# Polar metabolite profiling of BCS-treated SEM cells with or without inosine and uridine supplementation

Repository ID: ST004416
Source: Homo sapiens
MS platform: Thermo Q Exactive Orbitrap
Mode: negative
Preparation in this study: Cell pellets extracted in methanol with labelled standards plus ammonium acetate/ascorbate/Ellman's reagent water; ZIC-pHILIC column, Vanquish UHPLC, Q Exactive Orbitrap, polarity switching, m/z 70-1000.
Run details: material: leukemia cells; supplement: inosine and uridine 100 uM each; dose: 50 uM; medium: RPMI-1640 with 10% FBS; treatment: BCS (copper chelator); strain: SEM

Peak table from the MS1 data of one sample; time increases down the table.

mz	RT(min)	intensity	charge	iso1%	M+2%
171.031	9.02	2.4e5	-	-	-
160.026	9.02	1.9e5	-	-	-
487.095	9.02	1.8e5	-	-	-
522.077	9.02	1.6e5	-	-	-
521.058	9.02	1.5e5	-	-	-
89.024	9.04	1.6e6	-	-	-
529.085	9.04	4.8e5	-	-	-
377.053	9.04	3.6e5	-	-	-
189.041	9.04	3.2e5	-	-	-
327.033	9.04	3.1e5	-	-	-
346.056	9.04	2.8e5	-	-	-
128.000	9.04	2.5e5	-	-	-
170.995	9.04	2.4e5	-	-	-
453.015	9.04	2.3e5	-	-	-
804.091	9.04	1.6e5	-	-	-
324.066	9.04	1.4e5	-	-	-
483.079	9.04	1.3e5	-	-	-
505.064	9.06	6.6e5	-	-	-
511.074	9.06	3.4e5	-	-	-
471.025	9.06	3.0e5	-	-	-
134.049	9.06	2.9e5	-	-	-
359.062	9.06	2.5e5	-	-	-
275.013	9.06	2.0e5	-	-	-
177.005	9.06	2.0e5	-	-	-
276.044	9.06	1.9e5	-	-	-
191.057	9.06	1.8e5	-	-	-
528.088	9.06	1.7e5	-	-	-
269.030	9.06	1.1e5	-	-	-
83.014	9.08	1.2e6	-	-	-
193.036	9.08	4.0e5	-	-	-
219.052	9.08	3.3e5	-	-	-
550.117	9.08	3.1e5	-	-	-
330.052	9.08	2.3e5	-	-	-
383.063	9.08	2.0e5	-	-	-
266.060	9.08	1.7e5	-	-	-
481.039	9.08	1.6e5	-	-	-
323.029	9.10	4.3e5	-	-	-
557.081	9.10	2.3e5	-	-	-
131.047	9.10	1.2e5	-	-	-
201.041	9.10	1.0e5	-	-	-
331.048	9.12	6.8e5	-	-	-
387.067	9.12	5.1e5	-	-	-
207.052	9.12	3.5e5	-	-	-
345.023	9.12	3.0e5	-	-	-
184.980	9.12	2.3e5	-	-	-
366.057	9.12	2.1e5	-	-	-
568.129	9.12	2.1e5	-	-	-
125.026	9.12	1.7e5	-	-	-
364.040	9.12	1.7e5	-	-	-
162.021	9.12	1.4e5	-	-	-
113.993	9.12	1.2e5	-	-	-
73.029	9.14	6.2e5	-	-	-
258.038	9.14	1.8e5	-	-	-
80.965	9.16	1.2e6	-	-	-
164.058	9.16	1.0e6	-	-	-
613.142	9.16	3.6e5	-	-	-
126.021	9.16	2.8e5	-	-	-
109.042	9.16	1.9e5	-	-	-
259.977	9.16	1.6e5	-	-	-
202.073	9.16	1.6e5	-	-	-
173.027	9.16	1.4e5	-	-	-
406.993	9.16	1.4e5	-	-	-
334.047	9.16	1.3e5	-	-	-
379.088	9.16	1.3e5	-	-	-
365.053	9.18	1.3e6	-	-	-
110.026	9.18	1.0e6	-	-	-
191.010	9.18	6.0e5	-	-	-
608.080	9.18	5.7e5	-	-	-
147.025	9.18	3.8e5	-	-	-
364.057	9.18	3.6e5	-	-	-
168.992	9.18	3.6e5	-	-	-
583.025	9.18	3.0e5	-	-	-
140.037	9.18	2.3e5	-	-	-
628.058	9.18	1.8e5	-	-	-
156.003	9.18	1.6e5	-	-	-
144.031	9.18	1.0e5	-	-	-
175.019	9.20	8.0e5	-	-	-
601.035	9.20	2.3e5	-	-	-
353.053	9.20	2.1e5	-	-	-
567.065	9.20	2.1e5	-	-	-
113.007	9.20	1.9e5	-	-	-
148.995	9.20	1.8e5	-	-	-
194.028	9.20	1.4e5	-	-	-
103.041	9.20	1.4e5	-	-	-
171.140	9.20	1.1e5	-	-	-
427.958	9.22	7.2e5	-	-	-
361.018	9.22	6.5e5	-	-	-
428.950	9.22	4.1e5	-	-	-
154.982	9.22	2.0e5	-	-	-
294.993	9.22	1.9e5	-	-	-
212.998	9.22	7.6e4	-	-	-
88.988	9.23	5.7e5	-	-	-
541.085	9.23	3.5e5	-	-	-
166.045	9.25	5.9e5	-	-	-
129.015	9.25	5.4e5	-	-	-
100.012	9.25	4.5e5	-	-	-
183.972	9.25	4.3e5	-	-	-
559.097	9.25	3.2e5	-	-	-
89.013	9.25	2.7e5	-	-	-
172.026	9.25	2.6e5	-	-	-
367.973	9.25	2.2e5	-	-	-
618.035	9.25	1.7e5	-	-	-
100.988	9.25	1.5e5	-	-	-
227.961	9.27	4.0e5	-	-	-
190.949	9.27	3.2e5	-	-	-
479.085	9.27	3.1e5	-	-	-
191.089	9.27	3.0e5	-	-	-
422.075	9.27	2.8e5	-	-	-
128.981	9.27	2.3e5	-	-	-
253.050	9.27	2.1e5	-	-	-
619.082	9.27	2.0e5	-	-	-
505.031	9.27	1.9e5	-	-	-
235.027	9.27	1.5e5	-	-	-
208.950	9.27	1.3e5	-	-	-
403.062	9.29	8.6e5	1	16	-
147.037	9.29	6.4e5	-	-	-
520.990	9.29	4.4e5	-	-	-
102.028	9.29	3.9e5	-	-	-
361.039	9.29	3.3e5	-	-	-
461.024	9.29	3.3e5	-	-	-
190.952	9.29	3.0e5	-	-	-
430.061	9.29	2.3e5	-	-	-
299.038	9.29	2.2e5	-	-	-
235.046	9.29	2.2e5	-	-	-
128.983	9.29	2.1e5	-	-	-
191.005	9.29	2.0e5	-	-	-
276.987	9.29	1.9e5	-	-	-
153.993	9.29	1.5e5	-	-	-
170.995	9.29	1.4e5	-	-	-
129.058	9.29	1.4e5	-	-	-
86.987	9.29	1.3e5	-	-	-
91.022	9.29	1.2e5	-	-	-
164.981	9.29	1.1e5	-	-	-
279.072	9.29	1.0e5	-	-	-
191.030	9.31	9.0e5	-	-	-
617.032	9.31	7.1e5	-	-	-
502.980	9.31	6.8e5	1	19	-
129.026	9.31	6.1e5	-	-	-
231.051	9.31	5.1e5	-	-	-
586.992	9.31	3.4e5	-	-	-
583.060	9.31	2.9e5	-	-	-
146.985	9.31	2.6e5	-	-	-
242.176	9.31	2.4e5	-	-	-
129.013	9.31	2.1e5	-	-	-
653.052	9.31	1.8e5	-	-	-
422.003	9.31	1.6e5	-	-	-
439.012	9.31	1.5e5	-	-	-
84.009	9.31	1.5e5	-	-	-
129.010	9.31	1.4e5	-	-	-
443.014	9.33	1.2e6	1	32	-
423.039	9.33	1.1e6	-	-	-
281.028	9.33	4.4e5	-	-	-
216.020	9.33	2.4e5	-	-	-
142.016	9.33	1.7e5	-	-	-
465.069	9.33	1.5e5	-	-	-
636.045	9.33	1.5e5	-	-	-
102.263	9.33	1.1e5	-	-	-
425.003	9.35	1.6e6	1	15	-
131.000	9.35	1.3e6	-	-	-
217.016	9.35	7.1e5	-	-	-
73.029	9.35	7.0e5	-	-	-
393.037	9.35	6.9e5	-	-	-
291.083	9.35	6.5e5	-	-	-
405.029	9.35	5.6e5	-	-	-
599.020	9.35	5.4e5	1	34	-
343.028	9.35	4.9e5	-	-	-
601.071	9.35	3.9e5	-	-	-
755.079	9.35	2.0e5	-	-	-
374.086	9.35	1.9e5	-	-	-
566.114	9.35	1.7e5	-	-	-
517.210	9.35	1.5e5	-	-	-
167.046	9.35	1.3e5	-	-	-
208.047	9.37	3.6e5	-	-	-
258.985	9.37	2.4e5	-	-	-
487.020	9.37	2.0e5	-	-	-
427.084	9.37	1.9e5	-	-	-
242.013	9.37	1.7e5	-	-	-
84.017	9.37	1.6e5	-	-	-
301.018	9.37	1.5e5	-	-	-
355.052	9.37	1.4e5	-	-	-
202.036	9.37	1.3e5	-	-	-
441.050	9.39	1.1e6	1	19	-
147.037	9.39	6.3e5	-	-	-
441.069	9.39	6.0e5	-	-	-
635.042	9.39	4.7e5	-	-	-
213.002	9.39	2.9e5	-	-	-
205.000	9.39	2.7e5	-	-	-
584.124	9.39	2.7e5	-	-	-
87.012	9.39	2.2e5	-	-	-
129.031	9.39	2.1e5	-	-	-
422.062	9.39	1.2e5	-	-	-
209.111	9.39	1.2e5	-	-	-
191.028	9.41	5.9e5	-	-	-
191.091	9.41	3.5e5	-	-	-
147.078	9.41	3.5e5	-	-	-
439.034	9.41	2.5e5	-	-	-
539.000	9.41	2.3e5	-	-	-
426.069	9.41	2.3e5	-	-	-
191.034	9.41	2.1e5	-	-	-
368.008	9.41	2.1e5	-	-	-
108.005	9.41	1.9e5	-	-	-
250.987	9.41	1.3e5	-	-	-
340.203	9.41	1.2e5	-	-	-
156.003	9.41	1.2e5	-	-	-
139.024	9.41	1.2e5	-	-	-
152.982	9.43	9.4e5	-	-	-
129.025	9.43	5.2e5	-	-	-
342.076	9.43	5.0e5	1	28	-
72.993	9.43	2.8e5	-	-	-
129.060	9.43	2.7e5	-	-	-
615.016	9.43	2.4e5	-	-	-
191.038	9.43	2.2e5	-	-	-
251.017	9.43	2.0e5	-	-	-
518.975	9.45	2.3e5	-	-	-
263.041	9.45	2.1e5	-	-	-
633.026	9.45	1.7e5	-	-	-
504.009	9.45	1.6e5	-	-	-
397.043	9.45	1.5e5	-	-	-
395.083	9.45	1.4e5	-	-	-
345.027	9.45	1.3e5	-	-	-
399.042	9.47	1.4e6	-	-	-
351.093	9.47	2.8e5	-	-	-
334.046	9.47	1.9e5	-	-	-
72.017	9.47	1.0e5	-	-	-
193.009	9.47	9.3e4	-	-	-
417.052	9.48	1.2e6	-	-	-
455.084	9.48	2.9e5	-	-	-
422.987	9.48	2.5e5	-	-	-
116.037	9.48	1.7e5	-	-	-
454.090	9.48	1.7e5	-	-	-
199.171	9.48	1.5e5	-	-	-
168.956	9.48	1.2e5	-	-	-
113.015	9.48	9.4e4	-	-	-
440.998	9.50	8.8e5	1	17	-
119.000	9.50	3.2e5	-	-	-
251.041	9.50	2.8e5	-	-	-
279.947	9.50	2.4e5	-	-	-
459.008	9.50	1.7e5	-	-	-
549.093	9.50	1.4e5	-	-	-
147.080	9.50	1.2e5	-	-	-
533.205	9.50	1.1e5	-	-	-
188.026	9.50	1.0e5	-	-	-
415.036	9.52	1.2e6	1	14	-
161.010	9.52	5.8e5	-	-	-
233.011	9.52	4.1e5	-	-	-
189.022	9.52	3.5e5	-	-	-
372.003	9.52	3.1e5	-	-	-
440.073	9.52	1.6e5	-	-	-
232.015	9.52	1.4e5	-	-	-
304.982	9.52	1.4e5	-	-	-
368.966	9.52	1.0e5	-	-	-
421.024	9.54	4.7e5	-	-	-
191.092	9.54	2.0e5	-	-	-
163.018	9.54	1.9e5	-	-	-
400.045	9.54	1.9e5	-	-	-
418.056	9.54	1.6e5	-	-	-
238.979	9.54	1.6e5	-	-	-
383.065	9.54	1.0e5	-	-	-
381.005	9.54	1.0e5	-	-	-
111.021	9.54	8.5e4	-	-	-
437.999	9.54	8.1e4	-	-	-
437.019	9.56	4.3e5	-	-	-
128.983	9.56	1.6e5	-	-	-
428.950	9.56	1.6e5	-	-	-
199.992	9.56	1.3e5	-	-	-
531.083	9.56	1.1e5	-	-	-
438.983	9.56	1.1e5	-	-	-
189.041	9.56	9.7e4	-	-	-
155.019	9.56	6.9e4	-	-	-
602.987	9.58	2.4e5	-	-	-
114.057	9.58	1.1e5	-	-	-
522.091	9.58	9.0e4	-	-	-
407.063	9.58	7.6e4	-	-	-
291.036	9.60	1.6e5	-	-	-
143.073	9.60	1.3e5	-	-	-
285.025	9.60	1.3e5	-	-	-
377.072	9.60	1.1e5	-	-	-
467.046	9.60	9.8e4	-	-	-
201.005	9.62	1.3e6	-	-	-
288.996	9.62	2.0e5	-	-	-
294.993	9.62	1.9e5	-	-	-
362.993	9.62	1.9e5	-	-	-
453.993	9.62	1.7e5	-	-	-
276.987	9.62	1.1e5	-	-	-
245.971	9.64	1.5e6	-	-	-
175.089	9.64	1.5e5	-	-	-
442.073	9.64	8.2e4	-	-	-
369.988	9.64	8.1e4	-	-	-
410.102	9.66	9.6e4	-	-	-
181.026	9.66	9.5e4	-	-	-
469.061	9.66	9.3e4	-	-	-
381.048	9.68	1.1e6	1	14	-
103.004	9.68	8.2e5	-	-	-
259.022	9.68	7.4e5	-	-	-
333.059	9.68	7.4e5	-	-	-
223.025	9.68	1.6e5	-	-	-
202.008	9.68	1.5e5	-	-	-
367.070	9.68	9.2e4	-	-	-
380.052	9.70	3.5e5	-	-	-
533.099	9.70	1.2e5	-	-	-
205.036	9.70	9.4e4	-	-	-
88.988	9.72	5.3e5	-	-	-
407.082	9.72	2.7e5	-	-	-
279.036	9.72	2.1e5	-	-	-
437.074	9.72	1.4e5	-	-	-
431.083	9.72	1.1e5	-	-	-
469.083	9.72	1.0e5	-	-	-
246.975	9.72	1.0e5	-	-	-
148.995	9.72	9.7e4	-	-	-
82.030	9.72	9.4e4	-	-	-
307.007	9.74	1.9e5	-	-	-
364.041	9.74	1.7e5	-	-	-
115.041	9.74	9.7e4	-	-	-
515.089	9.74	9.4e4	-	-	-
102.020	9.74	9.3e4	-	-	-
393.067	9.74	8.4e4	-	-	-
284.267	9.74	8.1e4	-	-	-
379.021	9.74	7.5e4	-	-	-
293.051	9.76	4.3e5	-	-	-
78.959	9.76	3.1e5	-	-	-
185.010	9.76	1.6e5	-	-	-
124.989	9.76	7.8e4	-	-	-
82.961	9.76	6.4e4	-	-	-
366.997	9.77	1.6e5	-	-	-
476.047	9.77	1.5e5	-	-	-
241.036	9.77	1.4e5	-	-	-
359.026	9.77	1.0e5	-	-	-
189.005	9.77	7.8e4	-	-	-
394.031	9.79	1.6e6	-	-	-
376.021	9.79	1.4e6	-	-	-
332.031	9.79	1.2e6	-	-	-
337.041	9.79	8.9e5	1	14	-
578.960	9.79	3.4e5	1	33	-
369.031	9.79	3.2e5	-	-	-
159.012	9.79	2.2e5	-	-	-
198.987	9.79	1.7e5	-	-	-
221.067	9.79	1.2e5	-	-	-
363.001	9.81	1.5e6	1	12	-
348.026	9.81	1.4e6	-	-	-
350.041	9.81	1.4e6	-	-	-
318.015	9.81	9.3e5	-	-	-
274.025	9.81	6.3e5	-	-	-
305.032	9.81	5.9e5	-	-	-
362.005	9.81	4.2e5	-	-	-
321.027	9.81	2.4e5	-	-	-
277.037	9.81	2.1e5	-	-	-
247.027	9.81	1.9e5	-	-	-
387.042	9.81	1.8e5	-	-	-
304.036	9.81	1.7e5	-	-	-
410.987	9.81	1.6e5	-	-	-
308.992	9.81	1.4e5	-	-	-
261.042	9.81	1.0e5	-	-	-
127.008	9.81	7.1e4	-	-	-
100.040	9.83	6.4e5	-	-	-
203.001	9.83	2.3e5	-	-	-
465.069	9.83	1.6e5	-	-	-
315.017	9.83	1.5e5	-	-	-
483.079	9.83	1.5e5	-	-	-
96.009	9.83	1.4e5	-	-	-
393.981	9.83	1.3e5	-	-	-
451.051	9.83	1.2e5	-	-	-
181.015	9.83	1.1e5	-	-	-
405.048	9.83	9.9e4	-	-	-
137.029	9.83	9.6e4	-	-	-
154.001	9.83	8.5e4	-	-	-
503.054	9.85	1.4e6	-	-	-
146.047	9.85	1.3e6	-	-	-
71.014	9.85	1.2e6	-	-	-
374.041	9.85	1.0e6	-	-	-
171.008	9.85	1.0e6	-	-	-
161.047	9.85	9.9e5	-	-	-
360.026	9.85	8.0e5	-	-	-
309.046	9.85	7.5e5	-	-	-
190.037	9.85	7.2e5	-	-	-
316.036	9.85	6.6e5	-	-	-
294.083	9.85	6.3e5	-	-	-
164.058	9.85	5.9e5	-	-	-
347.042	9.85	5.8e5	-	-	-
365.053	9.85	4.8e5	-	-	-
349.040	9.85	4.6e5	-	-	-
273.073	9.85	4.3e5	-	-	-
233.030	9.85	3.1e5	-	-	-
345.058	9.85	2.9e5	-	-	-
366.068	9.85	2.8e5	-	-	-
239.078	9.85	2.8e5	-	-	-
493.064	9.85	2.5e5	-	-	-
477.068	9.85	2.4e5	-	-	-
114.021	9.85	2.3e5	-	-	-
228.052	9.85	2.1e5	-	-	-
513.090	9.85	2.1e5	-	-	-
191.030	9.85	1.9e5	-	-	-
201.022	9.85	1.7e5	-	-	-
463.053	9.85	1.6e5	-	-	-
187.026	9.85	1.6e5	-	-	-
243.062	9.85	1.5e5	-	-	-
287.041	9.85	1.5e5	-	-	-
203.021	9.85	1.5e5	-	-	-
278.999	9.85	1.5e5	-	-	-
133.057	9.85	1.4e5	-	-	-
124.042	9.85	1.4e5	-	-	-
